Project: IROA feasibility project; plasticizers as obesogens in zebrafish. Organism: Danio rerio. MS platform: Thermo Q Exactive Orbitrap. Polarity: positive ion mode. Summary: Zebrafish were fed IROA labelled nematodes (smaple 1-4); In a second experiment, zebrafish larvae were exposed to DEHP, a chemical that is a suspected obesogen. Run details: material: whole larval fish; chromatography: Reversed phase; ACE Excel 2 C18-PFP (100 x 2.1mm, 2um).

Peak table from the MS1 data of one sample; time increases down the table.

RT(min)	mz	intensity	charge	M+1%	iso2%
0.08	128.950	8.5e4	-	-	-
0.08	226.974	6.9e4	-	-	-
0.08	117.934	4.7e4	-	-	-
0.09	226.951	5.3e4	-	-	-
0.09	75.055	8.5e4	-	-	-
0.11	99.055	1.1e5	1	8	-
0.11	115.050	8.2e4	-	-	-
0.11	93.021	7.3e4	-	-	-
0.12	172.977	7.4e4	-	-	-
0.12	79.006	4.5e4	-	-	-
0.12	190.993	4.2e4	-	-	-
0.13	84.045	4.7e4	-	-	-
0.13	83.037	4.6e4	-	-	-
0.14	102.055	8.7e4	-	-	-
0.14	190.003	6.5e4	-	-	-
0.15	161.969	1.5e5	-	-	-
0.15	101.034	7.9e4	-	-	-
0.15	152.947	6.0e4	-	-	-
0.16	74.060	3.0e5	-	-	-
0.16	94.005	2.4e5	-	-	-
0.16	87.044	5.9e4	-	-	-
0.16	101.059	6.2e4	-	-	-
0.17	186.956	1.9e5	-	-	-
0.17	114.971	6.7e4	-	-	-
0.17	113.034	6.0e4	-	-	-
0.17	96.002	8.2e4	-	-	-
0.17	114.055	5.4e4	-	-	-
0.17	163.965	4.7e4	-	-	-
0.19	115.075	6.4e4	-	-	-
0.19	76.039	5.4e4	-	-	-
0.21	148.039	6.6e4	-	-	-
0.22	88.039	1.0e5	-	-	-
0.23	160.973	4.2e4	-	-	-
0.25	119.081	1.6e5	-	-	-
0.25	79.520	6.6e4	-	-	-
0.25	177.980	5.6e4	-	-	-
0.27	118.050	4.4e4	-	-	-
0.28	127.967	6.3e4	-	-	-
0.29	100.039	1.2e5	-	-	-
0.29	157.973	8.1e4	-	-	-
0.34	88.076	1.2e5	-	-	-
0.36	129.963	4.0e4	-	-	-
0.38	120.077	8.1e4	-	-	-
0.42	122.547	3.9e4	-	-	-
0.50	193.988	6.2e4	-	-	-
0.54	98.984	2.3e5	-	-	-
0.54	167.977	6.8e4	-	-	-
0.55	141.978	7.3e4	-	-	-
0.55	121.072	4.2e4	-	-	-
0.55	140.982	4.9e4	-	-	-
0.56	198.001	1.7e5	-	-	-
0.56	138.034	1.3e5	-	-	-
0.56	174.984	1.2e5	-	-	-
0.56	152.997	1.1e5	-	-	-
0.56	166.029	8.2e4	-	-	-
0.56	134.003	5.3e4	-	-	-
0.56	124.019	4.6e4	-	-	-
0.56	125.002	3.3e5	-	-	-
0.56	97.008	2.5e5	-	-	-
0.56	172.018	9.4e4	-	-	-
0.56	199.029	7.3e4	-	-	-
0.56	201.992	6.1e4	1	15	-
0.56	171.034	5.9e4	-	-	-
0.56	119.040	4.4e4	-	-	-
0.57	161.050	1.5e5	-	-	-
0.57	106.008	8.5e4	-	-	-
0.57	184.969	8.3e4	-	-	-
0.57	116.976	7.9e4	-	-	-
0.57	116.966	5.5e4	-	-	-
0.57	134.986	2.1e5	-	-	-
0.57	207.985	1.1e5	-	-	-
0.57	70.514	9.5e4	-	-	-
0.57	88.981	6.2e4	-	-	-
0.57	179.990	9.9e4	-	-	-
0.57	224.956	5.4e4	-	-	-
0.58	215.993	2.8e5	1	9	-
0.58	149.023	9.0e4	-	-	-
0.58	212.985	6.2e4	-	-	-
0.58	136.931	5.8e4	-	-	-
0.58	102.509	5.6e4	-	-	-
0.58	175.026	5.0e4	-	-	-
0.58	84.038	2.9e5	-	-	-
0.58	100.529	1.3e5	-	-	-
0.58	85.963	8.0e4	-	-	-
0.58	187.056	7.9e4	-	-	-
0.58	84.035	5.1e4	-	-	-
0.58	94.546	2.6e5	-	-	-
0.58	147.030	2.6e5	-	-	-
0.58	74.531	2.5e5	-	-	-
0.58	231.970	1.7e5	-	-	-
0.58	208.989	1.4e5	-	-	-
0.58	154.497	1.4e5	-	-	-
0.58	170.041	1.2e5	-	-	-
0.58	72.028	9.6e4	-	-	-
0.58	126.983	8.8e4	-	-	-
0.58	208.954	8.6e4	-	-	-
0.58	260.009	8.4e4	-	-	-
0.58	264.933	8.4e4	-	-	-
0.58	92.040	7.9e4	-	-	-
0.58	170.029	7.2e4	-	-	-
0.58	141.006	6.8e4	-	-	-
0.58	328.898	6.8e4	-	-	-
0.58	250.938	6.4e4	-	-	-
0.59	95.044	3.2e5	-	-	-
0.59	127.002	3.1e5	-	-	-
0.59	88.990	2.5e5	-	-	-
0.59	238.883	2.5e5	-	-	-
0.59	99.003	2.3e5	-	-	-
0.59	243.000	2.1e5	-	-	-
0.59	74.032	2.0e5	-	-	-
0.59	88.953	2.0e5	-	-	-
0.59	80.016	1.8e5	-	-	-
0.59	133.983	1.6e5	-	-	-
0.59	138.986	1.6e5	-	-	-
0.59	126.998	1.4e5	-	-	-
0.59	151.994	1.3e5	-	-	-
0.59	210.950	1.3e5	-	-	-
0.59	165.050	1.3e5	-	-	-
0.59	80.034	1.2e5	-	-	-
0.59	104.030	1.2e5	-	-	-
0.59	118.035	1.2e5	-	-	-
0.59	306.956	1.2e5	-	-	-
0.59	92.024	1.1e5	-	-	-
0.59	123.483	1.1e5	-	-	-
0.59	136.509	1.0e5	-	-	-
0.59	123.014	9.9e4	-	-	-
0.59	133.994	9.4e4	-	-	-
0.59	159.499	9.2e4	-	-	-
0.59	163.045	9.0e4	-	-	-
0.59	106.963	7.9e4	-	-	-
0.59	210.986	7.5e4	-	-	-
0.59	123.955	6.9e4	-	-	-
0.59	107.476	6.6e4	-	-	-
0.59	126.936	6.5e4	-	-	-
0.59	71.011	5.2e4	-	-	-
0.59	103.508	4.0e4	-	-	-
0.59	265.929	3.0e5	1	30	68
0.59	147.990	2.9e5	-	-	-
0.59	71.029	2.7e5	-	-	-
0.59	134.992	2.6e5	-	-	-
0.59	281.906	2.6e5	-	-	-
0.59	223.989	2.5e5	-	-	-
0.59	88.521	2.4e5	-	-	-
0.59	84.011	2.4e5	1	11	-
0.59	233.966	2.4e5	-	-	-
0.59	201.928	2.3e5	-	-	-
0.59	108.536	2.3e5	-	-	-
0.59	283.905	2.2e5	-	-	-
0.59	142.035	2.2e5	-	-	-
0.59	92.541	2.0e5	-	-	-
0.59	92.043	1.9e5	-	-	-
0.59	146.975	1.8e5	-	-	-
0.59	72.009	1.8e5	-	-	-
0.59	217.988	1.7e5	-	-	-
0.59	200.973	1.6e5	-	-	-
0.59	140.002	1.5e5	-	-	-
0.59	146.508	1.5e5	-	-	-
0.59	108.926	1.4e5	-	-	-
0.59	139.527	1.4e5	-	-	-
0.59	133.976	1.3e5	-	-	-
0.59	258.891	1.3e5	-	-	-
0.59	219.985	1.2e5	-	-	-
0.59	171.006	1.2e5	-	-	-
0.59	148.989	9.0e4	-	-	-
0.59	117.990	8.7e4	-	-	-
0.59	224.989	8.2e4	-	-	-
0.59	122.476	8.2e4	-	-	-
0.59	127.496	8.1e4	-	-	-
0.59	123.008	7.0e4	-	-	-
0.59	240.917	7.0e4	-	-	-
0.59	154.972	6.8e4	-	-	-
0.59	308.954	6.7e4	-	-	-
0.59	115.988	6.5e4	-	-	-
0.59	128.520	6.3e4	-	-	-
0.59	176.022	6.0e4	-	-	-
0.59	138.510	5.1e4	-	-	-
0.59	255.944	3.4e5	-	-	-
0.59	218.983	3.2e5	-	-	-
0.59	104.009	3.1e5	-	-	-
0.59	198.940	2.9e5	1	12	-
0.59	114.987	2.9e5	-	-	-
0.59	169.975	2.6e5	-	-	-
0.59	234.961	2.5e5	1	14	-
0.59	256.894	2.3e5	-	-	-
0.59	187.986	2.0e5	-	-	-
0.59	124.989	2.0e5	-	-	-
0.59	243.996	1.9e5	-	-	-
0.59	89.545	1.8e5	-	-	-
0.59	172.008	1.8e5	-	-	-
0.59	90.020	1.8e5	-	-	-
0.59	147.025	1.8e5	-	-	-
0.59	285.938	1.8e5	-	-	-
0.59	147.516	1.7e5	-	-	-
0.59	94.521	1.6e5	-	-	-
0.59	124.500	1.6e5	-	-	-
0.59	304.959	1.6e5	-	-	-
0.59	211.002	1.5e5	-	-	-
0.59	74.032	1.5e5	-	-	-
0.59	155.030	1.5e5	-	-	-
0.59	173.030	1.4e5	-	-	-
